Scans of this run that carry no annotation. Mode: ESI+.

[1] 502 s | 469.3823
strong (>30%): 469.3830
medium (5-30%): 184.0764 427.2973 428.3043 429.3137 430.3162 431.3155
weak (<5%): 119.0843 121.1192 135.1141 161.1267 169.0683 197.1243 199.1401 214.1152 258.1541 387.2961 426.2918 427.2316 429.2492 449.3598 467.3322

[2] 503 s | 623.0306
strong (>30%): 540.0074 623.0311
medium (5-30%): 184.0739 287.9485 331.9553 349.9695 351.9617 352.9431 393.9691 413.9671 415.9713 455.9840 457.9754 475.9915 477.9789 541.0103 558.0112 619.5101 620.4649 620.5776 621.4501 621.4857

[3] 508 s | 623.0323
strong (>30%): 393.9725 477.9855 540.0035 558.0210 623.0273
medium (5-30%): 184.0682 204.9806 311.9477 329.9622 331.9507 351.9591 353.9576 373.9657 413.9814 415.9691 455.9869 457.9779 475.9950 541.0074 620.5103 621.4259 621.4703

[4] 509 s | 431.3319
strong (>30%): 429.3195 431.3297
medium (5-30%): 109.1050 123.1158 145.0992 149.0982 158.9684 159.1159 184.0694 201.1550 213.1670 215.1868 226.1722 226.9519 229.1954 386.3547 391.2878 393.2920 393.3173 395.3660 413.3608 429.3732

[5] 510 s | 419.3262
strong (>30%): 149.0280 417.3101 419.3269
medium (5-30%): 121.0970 123.1223 137.1283 150.0471 163.0591 173.1285 175.0621 177.0725 184.0710 191.0916 191.1726 203.0422 205.1068 221.0417 245.2257 321.1308 371.3686 417.2094 417.3674

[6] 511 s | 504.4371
strong (>30%): 504.4394
medium (5-30%): 184.0704 501.3812 501.4059 502.3815
weak (<5%): 97.0656 137.0457 143.0827 147.0635 150.0665 183.1057 195.1001 203.0870 249.1522 350.2599 391.3145 463.2501 463.3193 465.3101 501.3087 502.2854 502.4592

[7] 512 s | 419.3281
strong (>30%): 149.0229 417.3064 419.3300
medium (5-30%): 123.1201 144.0938 151.0628 161.0363 163.0498 163.1447 165.0782 175.0636 191.0935 191.1812 193.1938 201.1641 203.0917 221.0462 321.1472 379.3385 416.4272 417.2571 417.3750

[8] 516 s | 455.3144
strong (>30%): 198.1283 455.3171
medium (5-30%): 176.1434 198.0849 199.1313 415.3024 417.3017 453.3239 453.3460 453.3813
weak (<5%): 109.1039 170.0936 183.1033 200.1360 219.2142 395.2097 409.3560 413.2757 435.3291 436.3947 452.3092 453.2613

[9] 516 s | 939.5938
strong (>30%): 939.5894
medium (5-30%): 184.0702 421.3273 455.3027 503.4005 505.4250 519.3170 519.4146 521.4026 531.4021 547.3851 547.4346 937.6319
weak (<5%): 158.9702 413.3448 441.2971 465.3736 517.3961 533.3898 661.4105 935.6588 936.6873

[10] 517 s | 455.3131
strong (>30%): 198.1286 417.3169 455.3109
medium (5-30%): 97.0817 109.1038 121.0978 136.0923 163.1564 184.0717 193.1091 199.1311 207.1374 211.1762 213.1536 409.3503 411.3595 415.2983 416.2955 452.3663 453.2913 453.3245 453.3705

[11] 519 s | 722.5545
strong (>30%): 184.0738 722.5539
weak (<5%): 95.0884 133.0923 146.9818 185.0724 186.0870 252.1277 291.1353 301.1524 425.2005 540.4709 542.4921 560.5021 664.4577 666.4341 666.4713 719.3947 719.4869 720.4764 720.5214 720.5724

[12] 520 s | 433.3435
strong (>30%): 431.3283 433.3440
medium (5-30%): 149.0305 161.1270 163.0630 163.1457 175.0634 177.0740 184.0626 184.8863 217.2012 226.9456 245.2190 252.8741 273.2489 320.8824 391.3366 393.3167 430.3199 430.4087 430.4412 431.3842

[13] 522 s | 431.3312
strong (>30%): 431.3261
medium (5-30%): 123.1208 135.1197 149.0237 149.1400 151.0533 158.9608 161.1370 163.0554 167.0579 175.0569 184.0737 189.0795 192.1745 201.1530 203.1761 259.2499 291.2603 393.3067 393.3537 429.3215 429.3694

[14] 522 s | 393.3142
strong (>30%): 134.0959 323.2604 393.3110
medium (5-30%): 95.0831 99.0796 109.0978 133.0827 134.0518 135.1220 149.0255 163.1582 165.0813 217.1675 252.1809 322.2392 390.3905 391.2897 391.3254 391.3831

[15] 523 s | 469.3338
strong (>30%): 329.1673 431.3312 467.3810 469.3315
medium (5-30%): 157.0996 170.9992 189.0186 189.1637 196.1103 214.1230 330.1636 427.3301 429.3044 430.3152 447.3130 450.4074 466.3330 466.3744 467.3275
weak (<5%): 113.0943 198.1302 426.3819

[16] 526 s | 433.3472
strong (>30%): 431.3305 433.3441
medium (5-30%): 109.1044 135.1186 149.1351 229.1783 393.3136 431.3820
weak (<5%): 97.0967 121.1080 139.1166 158.9500 163.1455 165.0735 169.1128 184.8991 185.8978 191.0864 192.1508 331.2277 391.3203 394.3174

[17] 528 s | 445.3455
strong (>30%): 149.0258 443.3277 445.3449
medium (5-30%): 109.0980 137.1155 149.1306 163.0588 175.1511 177.0609 190.1184 191.0874 199.1528 203.1792 208.1326 242.1925 243.2039 318.2185 399.3612 405.3158 407.3078 429.3912 442.3802

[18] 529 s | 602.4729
strong (>30%): 602.4715
medium (5-30%): 136.0544 158.9672 185.8715 216.1593 306.2490 321.1993 321.2303 323.2207 329.1782 346.1715 346.2353 347.2267 469.3292 535.4203 563.3955 599.3957 599.4501 600.3442 600.4126 600.4599 600.5759

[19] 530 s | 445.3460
strong (>30%): 445.3496
medium (5-30%): 139.1193 149.0221 153.0416 177.0726 184.0711 208.2093 315.3081 405.2954 407.3365 442.4325 443.3369
weak (<5%): 149.0889 151.0647 151.1554 163.0597 175.1497 203.0939 296.2756 399.3541 405.3403 442.3270

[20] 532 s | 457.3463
strong (>30%): 455.3327 457.3405
medium (5-30%): 135.1184 153.1653 165.1242 184.0750 188.0559 198.1323 199.0915 212.1205 219.1492 226.2124 297.2635 411.3805 417.3012 417.3573 418.3000 419.2575 419.3309 437.3924 454.4080 455.3806

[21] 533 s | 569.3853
strong (>30%): 569.3814
medium (5-30%): 226.9509 567.4452
weak (<5%): 99.1061 123.1144 126.0624 174.1324 200.1028 212.1009 212.1466 236.2302 279.2330 289.1477 290.1526 302.1651 401.1865 403.3910 433.2676 477.4764 550.4670 566.4075 567.3474

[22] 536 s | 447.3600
strong (>30%): 149.0253 445.3455 447.3589
medium (5-30%): 105.0233 123.1164 149.1314 161.1225 163.0592 167.0429 177.0702 196.0723 199.1286 213.1671 257.2369 405.3223 407.3210 429.0226 429.3749 444.3342 444.4553 445.2573 445.4509

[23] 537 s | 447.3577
strong (>30%): 149.0220 445.3104 445.3439
medium (5-30%): 95.0863 109.1035 111.1202 136.0734 145.0280 147.1147 150.0253 177.0771 190.0891 207.0923 217.1982 233.2318 397.3870 405.2917 408.3409 428.4134 443.3383 444.4573 445.4042

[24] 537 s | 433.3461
strong (>30%): 431.3294 433.3439
medium (5-30%): 95.0840 109.1019 119.0782 133.1033 134.1002 135.1145 157.1040 158.9610 163.1531 173.1375 179.1827 184.8784 190.1303 223.1295 231.2151 247.1316 271.2373 393.3319 431.2669 431.3828

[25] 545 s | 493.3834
strong (>30%): 269.1356 381.2581 493.3824
medium (5-30%): 270.1313 382.2615
weak (<5%): 223.1236 224.1288 383.2695 449.3702 455.3237 490.3772 491.4288

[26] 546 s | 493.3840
strong (>30%): 269.1350 381.2585 493.3837
medium (5-30%): 223.1295 382.2612
weak (<5%): 236.2350 270.1435 383.2657 449.3423 491.4013

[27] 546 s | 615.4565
strong (>30%): 615.4617
medium (5-30%): 360.2547 613.4127 613.4767
weak (<5%): 105.0319 197.1779 205.0814 243.9444 303.1836 335.0206 358.1951 362.2687 365.2134 445.3869 460.3561 503.3372 546.4921 547.4750 560.2635 573.4096 598.5112 612.5038

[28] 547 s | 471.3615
strong (>30%): 190.1203 208.1311 469.3410 471.3660
medium (5-30%): 102.0711 134.0858 161.1308 184.8935 191.1307 208.1726 287.1619 406.4010 424.3748 430.3554 431.3386 433.3327 450.4114 468.4120 469.2752 469.3817
weak (<5%): 135.0039 159.1257

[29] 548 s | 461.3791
strong (>30%): 459.3608 461.3746
medium (5-30%): 135.1149 137.1340 138.0918 150.1011 163.1530 166.0922 180.1205 185.0086 191.0674 191.0860 205.1988 420.3190 421.3336 422.3510 440.3974 458.3755 458.4214 459.3138 459.4083 459.4643

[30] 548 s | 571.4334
strong (>30%): 571.4338
medium (5-30%): 200.1072 569.4531
weak (<5%): 105.0685 164.9247 200.0576 200.1382 201.1083 256.2087 283.2556 284.2927 285.3026 315.2125 318.2779 337.3065 496.3537 550.4626 551.4564 568.4359 568.4945 568.5619 569.3757

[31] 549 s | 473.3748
strong (>30%): 190.1208 471.3667 473.3764
medium (5-30%): 151.0562 158.0961 176.0501 190.0687 191.1269 202.0746 206.0845 208.1354 237.1579 249.0708 256.2010 387.3181 431.3321 432.3374 433.3448 433.3949 435.3728 470.3568 471.3276

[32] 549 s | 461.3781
strong (>30%): 459.3614 461.3762
medium (5-30%): 109.1051 157.1023 165.0690 190.1262 275.2786 360.3312 419.3481 421.3480 429.3312 458.3957 458.4460 459.4429
weak (<5%): 135.0062 137.0719 153.0770 203.1734 246.1197 257.2256 421.2281 444.3949

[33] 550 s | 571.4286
strong (>30%): 571.4349
medium (5-30%): 137.0422 164.9234 200.1035 218.1228 256.1246 319.2292 459.3164 557.4549 569.3265 569.4636 569.5819
weak (<5%): 120.0392 121.0896 174.0950 198.0924 270.2337 496.3094 533.3931 552.3899 568.4415 568.4772

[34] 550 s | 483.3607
strong (>30%): 198.1295
medium (5-30%): 199.1315 226.2175 445.3488 481.3535 483.3548
weak (<5%): 160.0714 167.0736 171.0986 184.1082 194.0676 199.0934 254.2482 273.1928 348.3405 398.2494 439.3970 443.3326 464.4088 480.3835 481.3081 481.4248

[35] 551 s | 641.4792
strong (>30%): 641.4758
medium (5-30%): 164.9162 201.1355 605.4689 638.4443 638.4756 639.4136 639.4720 639.5190 639.6169
weak (<5%): 213.1759 233.0866 331.2141 340.2303 345.1805 360.2097 487.4767 559.4864 571.4624 594.3584 639.0339 639.3580

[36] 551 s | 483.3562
strong (>30%): 198.1292 199.1291 483.3492
medium (5-30%): 95.0913 109.1051 156.0829 168.0782 199.0960 200.1316 208.1012 226.1929 226.2166 227.1720 254.2487 288.1694 442.3087 443.3367 445.3385 464.4254 467.2487 480.3792 481.3398

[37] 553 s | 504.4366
strong (>30%): 504.4363
medium (5-30%): 226.2163 458.4450 461.3360 461.3793 462.3769 463.3936 501.4129 502.3966 502.4325
weak (<5%): 202.1647 214.1511 226.1907 227.2214 249.1984 255.1266 460.3360 460.3712 461.2394 464.2778 501.4691 502.3286

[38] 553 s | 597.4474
strong (>30%): 597.4425
medium (5-30%): 124.0967 132.1115 143.9388 174.1279 199.1311 200.1012 200.1475 312.3285 319.2051 319.2362 341.1871 343.2027 392.8668 436.3604 576.4490 577.4738 594.4468 594.4888 595.4691
weak (<5%): 200.9507 432.2770

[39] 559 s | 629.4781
strong (>30%): 374.2614 627.4961 629.4695
medium (5-30%): 191.0299 236.2340 319.2371 344.2530 346.2350 347.2412 348.2590 349.2249 366.2582 375.2568 559.3785 560.3851 560.4948 561.3999 561.4944 626.4374 626.4706 626.5159 627.3652

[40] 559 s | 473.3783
strong (>30%): 471.3510 473.3787
medium (5-30%): 126.0490 135.0065 135.1139 136.0336 137.0791 145.0988 149.0192 164.0937 174.1013 202.1322 231.1234 252.1704 431.3328 433.3503 434.3381 435.3511 435.3932 470.3505 471.2858 471.4280

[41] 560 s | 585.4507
strong (>30%): 585.4473
medium (5-30%): 121.1004 170.1075 176.1469 200.1107 281.1761 305.2036 327.1884 564.4824 565.4798 566.4948 582.4423 582.5017 583.3728 583.4227 583.4602
weak (<5%): 161.1233 174.0910 244.9832 312.2095 318.1824 331.2153

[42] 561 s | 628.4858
strong (>30%): 560.4995 561.5007
medium (5-30%): 562.5061
weak (<5%): 560.2941 560.3413 625.4862 626.4842 628.4950

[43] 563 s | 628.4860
strong (>30%): 560.4979 561.5039
medium (5-30%): 626.4847
weak (<5%): 374.2641 560.3566 562.5145 625.4758 628.4867

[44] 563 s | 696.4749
strong (>30%): 560.5005 561.4995
medium (5-30%): 562.5081 693.5374
weak (<5%): 137.0504 158.9645 164.9169 184.0498 191.0209 191.1099 212.1287 399.0832 514.4182 514.4647 560.3497 563.4961 623.4540 625.4593 626.5110 638.4327 693.4681 694.4857

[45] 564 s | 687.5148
strong (>30%): 687.5153
medium (5-30%): 560.4965 685.5439
weak (<5%): 147.1209 165.0403 184.0751 256.1456 273.1780 304.1803 319.1720 325.2066 433.2259 550.3596 561.4958 562.5171 615.4976 627.4466 668.6312 684.5410 685.3320 685.3856 685.4542

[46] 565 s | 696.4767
strong (>30%): 560.5023 561.5120
medium (5-30%): 216.9174 562.5126 693.5422 694.4730 694.5437
weak (<5%): 133.1729 187.1507 226.9490 266.2725 299.1799 344.2140 423.2904 514.4284 515.4591 562.4739 563.4828 565.3069 638.4601 661.5195 693.4404

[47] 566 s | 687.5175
strong (>30%): 687.5195
medium (5-30%): 184.0793 685.4971 685.5540
weak (<5%): 137.0486 223.1089 225.1109 289.1879 294.2889 297.1871 321.2476 325.2091 549.4540 551.3566 560.5020 561.4678 561.5096 562.5052 617.4670 627.5168 684.5411 685.4313

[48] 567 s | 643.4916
strong (>30%): 643.4907
weak (<5%): 264.2639 341.3023 531.3441 640.4284 641.4561 641.5160

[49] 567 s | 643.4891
strong (>30%): 643.4891
weak (<5%): 264.2572 301.2082 531.3393 640.4857 641.4061 641.5217

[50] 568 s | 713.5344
strong (>30%): 713.5316
medium (5-30%): 711.5411
weak (<5%): 142.9339 159.0364 177.1666 202.1602 216.9200 277.1881 313.2450 451.2741 475.3745 506.3734 523.2513 528.4788 529.4726 575.5091 578.3658 643.3190 647.4154 648.5342 710.5080 710.6804

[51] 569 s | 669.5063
strong (>30%): 669.5059
weak (<5%): 137.0454 158.9678 164.9232 200.9585 226.9373 231.8004 273.1253 357.2489 416.1573 417.2518 535.4165 557.3697 557.3958 558.3912 612.4943 627.5743 666.5004 667.3981 667.4805 667.5363

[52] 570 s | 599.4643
strong (>30%): 599.4643
weak (<5%): 172.1122 200.1079 200.9518 201.1069 226.9494 321.1972 323.1875 333.2355 343.2611 363.8286 487.3360 540.4386 558.4456 579.4092 580.4462 596.4512 596.5048 596.6022 597.3702 597.4417 597.5016

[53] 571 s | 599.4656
strong (>30%): 599.4639
weak (<5%): 124.0885 158.9621 172.1142 173.1131 200.1082 200.9519 201.1109 226.1165 226.9579 244.1296 256.2141 270.1931 283.2585 321.2447 457.3716 487.3383 578.4701 579.4990 581.4554 596.4667 597.4679

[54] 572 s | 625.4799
strong (>30%): 625.4789
medium (5-30%): 560.5002 622.0267
weak (<5%): 200.1061 226.9546 248.9697 291.9331 331.9463 415.9788 455.9844 477.0226 477.9879 513.3519 540.0058 541.0028 556.3931 557.9987 561.5106 621.9313 622.5165 623.0336 623.4819

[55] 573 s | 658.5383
strong (>30%): 658.5371
medium (5-30%): 402.2994 655.5013 656.5151
weak (<5%): 105.0340 142.9462 166.1618 191.1330 216.9247 341.3091 362.2847 374.2423 404.3097 502.4467 509.3751 525.3264 546.4306 588.4683 612.4005 655.4224 655.5435 656.4563

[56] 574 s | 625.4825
strong (>30%): 625.4784
medium (5-30%): 200.1100 560.4935 622.0313 623.0313
weak (<5%): 201.1001 226.9512 266.9927 343.2220 357.2761 476.0000 477.9782 478.9753 513.3516 539.9953 555.4340 558.0226 561.4968 621.9251 622.9484 623.4711 623.5081

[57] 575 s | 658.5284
strong (>30%): 658.5317
medium (5-30%): 402.2950 655.4906 656.5051
weak (<5%): 137.0462 158.9650 162.0882 165.1152 172.9878 179.1374 276.1223 306.2488 319.2330 346.2057 346.2349 347.2443 373.2377 403.2988 519.4312 587.4987 655.3896 655.5889

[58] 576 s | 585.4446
strong (>30%): 585.4485
medium (5-30%): 326.2126 529.3954 565.4760 582.4485 583.4775
weak (<5%): 124.1093 208.1964 216.9217 276.2225 294.1815 326.3207 327.2136 335.1986 343.2228 401.2711 402.3146 527.3988 531.4080 564.4756 582.3954 583.3331

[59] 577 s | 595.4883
strong (>30%): 200.1053 595.4876
medium (5-30%): 101.0702 158.9631 163.1500 198.1283 201.0953 226.1259 228.1455 230.0751 254.8759 254.9852 327.2323 340.3596 342.2419 520.4150 521.4235 554.3684 578.4861 579.4724 593.4575 593.5172

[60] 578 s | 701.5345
strong (>30%): 701.5336
medium (5-30%): 158.9646 200.9493 226.9494 562.5173 698.5303 699.4713 699.5186 699.5492
weak (<5%): 137.0471 172.1084 200.1232 235.1506 248.1126 529.4777 562.4731 641.4897 642.4788 645.3716 698.4792 699.2922 699.4123

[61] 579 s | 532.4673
strong (>30%): 532.4660
medium (5-30%): 135.0066 142.9358 158.9667 200.9551 207.0862 238.1234 276.2083 276.2283 488.3907 489.4004 490.4205 491.4431 529.4048 529.4655 530.4214 530.4569 530.5047
weak (<5%): 176.1437 254.2503 277.2085 282.2758

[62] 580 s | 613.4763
strong (>30%): 135.0010 200.9512 202.1604 210.1287 218.1167 356.2528 501.3497 592.5203 593.5199 610.5056 611.4539 611.4963
medium (5-30%): 98.0978 198.1332 216.9219 239.1794 270.9796 357.2203 545.4308 595.5360 610.3268 611.3281

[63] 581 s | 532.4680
strong (>30%): 532.4688
medium (5-30%): 134.9987 135.0161 158.9600 191.1826 226.2213 226.9528 252.1815 254.2514 276.2314 488.3951 489.4106 490.3890 491.4090 529.4612 530.4283
weak (<5%): 146.1022 152.0615 200.9559 206.1273 249.1954 488.3583

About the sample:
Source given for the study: animalia
MS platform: maXis
Preparation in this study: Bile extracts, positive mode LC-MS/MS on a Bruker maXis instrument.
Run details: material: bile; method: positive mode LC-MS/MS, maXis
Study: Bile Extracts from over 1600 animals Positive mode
